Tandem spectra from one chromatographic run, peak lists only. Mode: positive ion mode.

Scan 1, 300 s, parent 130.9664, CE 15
|| m/z (Th) || rel_int ||
|| 126.9583 || 100 ||

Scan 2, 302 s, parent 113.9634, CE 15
|| m/z (Th) || rel_int ||
|| 55.9596 || 47 ||
|| 56.0215 || 100 ||
|| 60.0178 || 30 ||
|| 69.9809 || 24 ||
|| 71.0672 || 81 ||
|| 76.0624 || 31 ||
|| 78.9179 || 39 ||
|| 105.0765 || 32 ||

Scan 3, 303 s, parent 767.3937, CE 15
|| m/z (Th) || rel_int ||
|| 129.0699 || 40 ||
|| 175.0847 || 44 ||
|| 185.1267 || 51 ||
|| 237.1370 || 51 ||
|| 241.1399 || 76 ||
|| 285.1782 || 46 ||
|| 312.1749 || 41 ||
|| 364.1090 || 74 ||
|| 433.5140 || 47 ||
|| 441.1407 || 47 ||
|| 441.2123 || 61 ||
|| 459.2403 || 47 ||
|| 469.7251 || 96 ||
|| 476.7285 || 46 ||
|| 497.2890 || 94 ||
|| 524.7614 || 60 ||
|| 553.1450 || 56 ||
|| 577.4310 || 61 ||
|| 605.7955 || 50 ||
|| 610.2134 || 96 ||
|| 611.8589 || 49 ||
|| 623.3850 || 77 ||
|| 659.3403 || 56 ||
|| 694.4496 || 56 ||
|| 698.3143 || 100 ||
|| 728.9674 || 46 ||
|| 741.3843 || 41 ||
|| 761.0494 || 77 ||

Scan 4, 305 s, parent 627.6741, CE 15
|| m/z (Th) || rel_int ||
|| 84.0815 || 92 ||
|| 88.0283 || 43 ||
|| 110.0708 || 87 ||
|| 126.1535 || 40 ||
|| 129.1019 || 100 ||
|| 159.0894 || 42 ||
|| 167.1151 || 38 ||
|| 187.0901 || 48 ||
|| 193.9384 || 54 ||
|| 196.2009 || 37 ||
|| 207.0975 || 49 ||
|| 216.9962 || 51 ||
|| 220.1112 || 85 ||
|| 229.1539 || 45 ||
|| 237.1362 || 94 ||
|| 251.1439 || 39 ||
|| 277.0406 || 48 ||
|| 303.2031 || 56 ||
|| 350.2166 || 98 ||
|| 375.2121 || 41 ||
|| 380.2849 || 37 ||
|| 469.2340 || 61 ||
|| 483.2788 || 41 ||
|| 522.2845 || 61 ||
|| 588.9867 || 79 ||
|| 600.2889 || 43 ||
|| 605.7726 || 47 ||
|| 627.6685 || 68 ||

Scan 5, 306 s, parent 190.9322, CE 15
|| m/z (Th) || rel_int ||
|| 107.0490 || 38 ||
|| 127.9525 || 82 ||
|| 134.9415 || 51 ||
|| 135.0526 || 64 ||
|| 148.9748 || 100 ||
|| 149.1056 || 49 ||

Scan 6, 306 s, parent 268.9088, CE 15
|| m/z (Th) || rel_int ||
|| 100.0235 || 73 ||
|| 125.1429 || 37 ||
|| 126.9118 || 76 ||
|| 128.8712 || 37 ||
|| 133.1399 || 43 ||
|| 136.9100 || 100 ||
|| 137.8326 || 43 ||
|| 144.9187 || 47 ||
|| 147.9374 || 43 ||
|| 155.8646 || 43 ||
|| 156.8889 || 37 ||
|| 166.8862 || 55 ||
|| 167.9210 || 78 ||
|| 168.9255 || 53 ||
|| 169.1412 || 45 ||
|| 169.8669 || 45 ||
|| 175.0134 || 55 ||
|| 183.0307 || 37 ||
|| 186.9344 || 94 ||
|| 187.8995 || 57 ||
|| 192.8722 || 47 ||
|| 192.9099 || 47 ||
|| 195.0300 || 41 ||
|| 196.0663 || 51 ||
|| 209.8742 || 59 ||
|| 213.0581 || 41 ||
|| 226.8449 || 84 ||
|| 234.8500 || 78 ||

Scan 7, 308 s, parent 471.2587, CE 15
|| m/z (Th) || rel_int ||
|| 56.0525 || 35 ||
|| 84.9576 || 36 ||
|| 110.0717 || 91 ||
|| 113.0715 || 41 ||
|| 129.0654 || 41 ||
|| 132.0791 || 52 ||
|| 159.0795 || 34 ||
|| 159.0942 || 100 ||
|| 160.0931 || 50 ||
|| 164.1187 || 95 ||
|| 170.0612 || 46 ||
|| 178.1345 || 58 ||
|| 187.0179 || 36 ||
|| 196.1099 || 36 ||
|| 237.1356 || 89 ||
|| 246.1748 || 56 ||
|| 266.8054 || 66 ||
|| 275.8290 || 41 ||
|| 309.1902 || 52 ||
|| 328.1781 || 52 ||
|| 341.7632 || 36 ||
|| 372.1943 || 36 ||
|| 383.7190 || 56 ||
|| 384.1624 || 44 ||
|| 392.8900 || 38 ||
|| 400.7812 || 65 ||
|| 412.1556 || 40 ||
|| 458.7316 || 45 ||

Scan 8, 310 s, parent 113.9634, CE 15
|| m/z (Th) || rel_int ||
|| 63.9661 || 36 ||
|| 72.0872 || 100 ||
|| 75.0386 || 91 ||
|| 87.9915 || 77 ||
|| 92.9861 || 28 ||
|| 98.9605 || 28 ||
|| 107.0017 || 40 ||
|| 110.9885 || 52 ||

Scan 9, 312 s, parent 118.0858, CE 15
|| m/z (Th) || rel_int ||
|| 93.0462 || 56 ||
|| 118.0848 || 100 ||

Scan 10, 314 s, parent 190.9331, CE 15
|| m/z (Th) || rel_int ||
|| 66.9636 || 59 ||
|| 133.0738 || 76 ||
|| 135.0438 || 43 ||
|| 151.1074 || 46 ||
|| 152.0126 || 100 ||
|| 153.0138 || 48 ||

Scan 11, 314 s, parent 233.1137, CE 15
|| m/z (Th) || rel_int ||
|| 72.9407 || 8 ||
|| 74.9387 || 6 ||
|| 96.0431 || 7 ||
|| 130.9046 || 10 ||
|| 130.9646 || 5 ||
|| 132.9005 || 43 ||
|| 132.9042 || 100 ||
|| 132.9807 || 7 ||
|| 133.9077 || 14 ||
|| 133.9112 || 35 ||
|| 134.1671 || 5 ||
|| 134.8939 || 20 ||
|| 136.9187 || 9 ||
|| 148.9192 || 11 ||
|| 149.9063 || 48 ||
|| 150.9147 || 28 ||
|| 151.9188 || 8 ||
|| 153.0218 || 12 ||
|| 167.9139 || 12 ||
|| 168.9195 || 6 ||
|| 168.9255 || 6 ||
|| 170.9167 || 6 ||
|| 172.9116 || 7 ||
|| 189.8643 || 6 ||
|| 194.9055 || 6 ||
|| 195.9108 || 10 ||
|| 207.8406 || 5 ||
|| 233.1098 || 11 ||

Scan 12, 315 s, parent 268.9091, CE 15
|| m/z (Th) || rel_int ||
|| 82.9551 || 25 ||
|| 97.9700 || 20 ||
|| 112.9899 || 18 ||
|| 117.8852 || 18 ||
|| 132.9015 || 28 ||
|| 139.8663 || 28 ||
|| 155.8595 || 51 ||
|| 156.8618 || 22 ||
|| 157.8556 || 30 ||
|| 160.0241 || 21 ||
|| 160.9904 || 39 ||
|| 164.9012 || 18 ||
|| 166.9315 || 36 ||
|| 169.9331 || 49 ||
|| 182.9328 || 35 ||
|| 185.8859 || 27 ||
|| 192.8686 || 23 ||
|| 198.0960 || 33 ||
|| 198.9234 || 21 ||
|| 198.9298 || 89 ||
|| 199.8609 || 35 ||
|| 206.8842 || 40 ||
|| 209.9262 || 24 ||
|| 210.8779 || 18 ||
|| 212.8701 || 28 ||
|| 233.8537 || 51 ||
|| 245.0808 || 100 ||

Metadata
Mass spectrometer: Waters SYNAPT G2-S
